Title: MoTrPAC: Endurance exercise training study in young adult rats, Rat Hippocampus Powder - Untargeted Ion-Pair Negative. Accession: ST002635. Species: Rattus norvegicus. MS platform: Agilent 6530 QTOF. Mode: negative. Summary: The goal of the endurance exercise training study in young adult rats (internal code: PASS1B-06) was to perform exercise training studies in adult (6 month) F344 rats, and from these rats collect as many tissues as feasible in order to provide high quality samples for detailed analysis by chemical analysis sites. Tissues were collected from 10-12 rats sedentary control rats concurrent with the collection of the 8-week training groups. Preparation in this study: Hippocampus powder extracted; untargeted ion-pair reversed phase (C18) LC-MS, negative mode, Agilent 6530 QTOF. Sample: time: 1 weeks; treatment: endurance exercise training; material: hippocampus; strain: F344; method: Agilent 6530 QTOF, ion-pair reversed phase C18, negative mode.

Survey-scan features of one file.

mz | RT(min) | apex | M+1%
671.043 | 13.01 | 9.9e2 | -
555.029 | 13.01 | 9.5e2 | -
800.045 | 13.01 | 9.1e2 | -
777.040 | 13.03 | 1.4e3 | -
865.030 | 13.03 | 1.3e3 | -
669.040 | 13.03 | 1.2e3 | -
845.035 | 13.03 | 1.1e3 | -
575.050 | 13.03 | 1.1e3 | -
637.026 | 13.03 | 1.0e3 | -
589.036 | 13.04 | 1.2e3 | -
953.040 | 13.04 | 1.2e3 | -
807.027 | 13.04 | 1.0e3 | -
636.020 | 13.04 | 9.3e2 | -
691.035 | 13.06 | 1.8e3 | -
651.042 | 13.06 | 1.5e3 | -
571.038 | 13.06 | 1.3e3 | -
775.031 | 13.06 | 1.1e3 | -
825.052 | 13.06 | 1.1e3 | -
579.034 | 13.06 | 9.9e2 | -
647.038 | 13.08 | 1.2e3 | -
615.034 | 13.08 | 1.2e3 | -
881.052 | 13.08 | 1.0e3 | -
901.053 | 13.08 | 9.7e2 | -
143.991 | 13.08 | 9.7e2 | -
513.994 | 13.08 | 9.1e2 | -
795.024 | 13.09 | 1.6e3 | -
771.039 | 13.09 | 1.4e3 | -
641.040 | 13.09 | 1.3e3 | -
763.047 | 13.09 | 1.2e3 | -
827.038 | 13.09 | 1.2e3 | -
885.048 | 13.09 | 1.2e3 | -
667.037 | 13.09 | 1.1e3 | -
811.043 | 13.09 | 1.1e3 | -
385.272 | 13.09 | 1.1e3 | -
542.333 | 13.09 | 9.7e2 | -
511.017 | 13.09 | 9.5e2 | -
686.037 | 13.09 | 9.5e2 | -
851.050 | 13.11 | 1.4e3 | -
623.032 | 13.11 | 1.4e3 | -
783.053 | 13.11 | 1.3e3 | -
863.054 | 13.11 | 1.1e3 | -
718.033 | 13.11 | 9.9e2 | -
939.038 | 13.11 | 9.6e2 | -
655.047 | 13.13 | 1.7e3 | -
587.028 | 13.13 | 1.6e3 | -
605.033 | 13.13 | 1.5e3 | -
729.033 | 13.13 | 1.4e3 | -
401.339 | 13.13 | 1.4e3 | -
663.036 | 13.13 | 1.4e3 | -
887.046 | 13.13 | 1.3e3 | -
629.042 | 13.13 | 1.2e3 | -
853.055 | 13.13 | 1.2e3 | -
143.108 | 13.13 | 1.2e3 | -
616.022 | 13.13 | 1.1e3 | -
889.040 | 13.13 | 9.0e2 | -
356.171 | 13.14 | 3.2e3 | -
659.035 | 13.14 | 1.6e3 | -
809.052 | 13.14 | 1.4e3 | -
985.010 | 13.14 | 1.3e3 | -
947.048 | 13.14 | 1.3e3 | -
841.042 | 13.14 | 1.2e3 | -
857.038 | 13.14 | 1.1e3 | -
293.176 | 13.16 | 3.0e3 | -
378.152 | 13.16 | 2.8e3 | -
375.179 | 13.16 | 2.3e3 | -
699.037 | 13.16 | 1.6e3 | -
619.034 | 13.16 | 1.5e3 | -
615.042 | 13.16 | 1.4e3 | -
859.044 | 13.16 | 1.3e3 | -
833.034 | 13.16 | 1.3e3 | -
825.038 | 13.16 | 1.1e3 | -
457.182 | 13.16 | 1.1e3 | -
891.048 | 13.16 | 1.1e3 | -
460.157 | 13.16 | 1.0e3 | -
463.131 | 13.16 | 9.2e2 | -
609.039 | 13.18 | 1.5e3 | -
551.033 | 13.18 | 1.5e3 | -
847.058 | 13.18 | 1.4e3 | -
770.039 | 13.18 | 1.1e3 | -
716.034 | 13.18 | 9.4e2 | -
760.044 | 13.18 | 9.2e2 | -
663.029 | 13.19 | 2.2e3 | -
703.037 | 13.19 | 2.0e3 | -
829.038 | 13.19 | 1.6e3 | -
813.037 | 13.19 | 1.6e3 | -
737.046 | 13.19 | 1.5e3 | -
681.040 | 13.19 | 1.5e3 | -
627.036 | 13.19 | 1.5e3 | -
569.027 | 13.19 | 1.5e3 | -
835.042 | 13.19 | 1.4e3 | -
731.048 | 13.19 | 1.4e3 | -
881.039 | 13.19 | 1.1e3 | -
901.037 | 13.19 | 1.0e3 | -
651.032 | 13.21 | 1.8e3 | -
641.033 | 13.21 | 1.5e3 | -
581.028 | 13.21 | 1.3e3 | -
621.031 | 13.21 | 1.3e3 | -
579.064 | 13.21 | 1.2e3 | -
929.044 | 13.21 | 1.1e3 | -
545.025 | 13.21 | 1.0e3 | -
